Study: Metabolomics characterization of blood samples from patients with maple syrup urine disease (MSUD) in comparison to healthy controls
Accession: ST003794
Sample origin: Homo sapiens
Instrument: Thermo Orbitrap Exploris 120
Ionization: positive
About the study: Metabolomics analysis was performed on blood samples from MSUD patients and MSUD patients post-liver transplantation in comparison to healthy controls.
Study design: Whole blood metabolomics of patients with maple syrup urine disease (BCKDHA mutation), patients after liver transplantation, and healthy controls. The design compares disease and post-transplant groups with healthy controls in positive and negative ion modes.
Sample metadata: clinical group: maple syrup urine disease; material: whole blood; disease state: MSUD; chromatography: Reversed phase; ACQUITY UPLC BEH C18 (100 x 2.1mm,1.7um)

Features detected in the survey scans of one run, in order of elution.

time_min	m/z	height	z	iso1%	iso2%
1.11	179.0485	1.8e5	-	-	-
1.11	496.0549	1.5e5	-	-	-
1.11	508.1957	1.4e5	-	-	-
1.11	199.9880	1.3e5	-	-	-
1.11	504.1545	1.2e5	-	-	-
1.12	247.1288	7.9e5	-	-	-
1.12	198.0526	2.2e5	-	-	-
1.12	271.1524	1.2e5	-	-	-
1.13	466.5187	5.6e5	2	37	-
1.13	350.1153	2.4e5	-	-	-
1.13	448.2903	1.7e5	-	-	-
1.13	189.1234	6.5e5	-	-	-
1.13	307.5609	1.7e5	-	-	-
1.14	307.5958	6.5e5	-	-	-
1.14	613.1916	2.8e5	-	-	-
1.14	308.0665	1.3e5	-	-	-
1.14	636.1450	1.2e5	-	-	-
1.15	359.1068	1.7e6	2	36	-
1.15	314.0907	3.4e5	-	-	-
1.15	360.1045	2.0e5	-	-	-
1.15	170.0811	1.5e5	-	-	-
1.15	232.0817	1.4e5	-	-	-
1.15	233.1495	4.7e5	-	-	-
1.15	480.0857	3.1e5	-	-	-
1.15	717.2069	1.9e5	-	-	-
1.15	71.0290	1.8e5	-	-	-
1.15	356.1470	1.3e5	-	-	-
1.16	233.1132	1.4e6	1	15	-
1.16	314.1000	2.4e5	-	-	-
1.16	306.9454	1.5e5	-	-	-
1.16	332.0569	1.5e5	-	-	-
1.16	150.0142	1.5e5	-	-	-
1.16	133.1078	1.9e5	-	-	-
1.16	299.5682	1.5e5	-	-	-
1.16	312.1208	7.5e5	1	12	-
1.16	322.9927	6.5e5	-	-	-
1.16	182.9851	4.2e5	-	-	-
1.16	236.0958	1.5e5	-	-	-
1.16	262.1285	1.5e5	-	-	-
1.16	453.1716	1.4e5	-	-	-
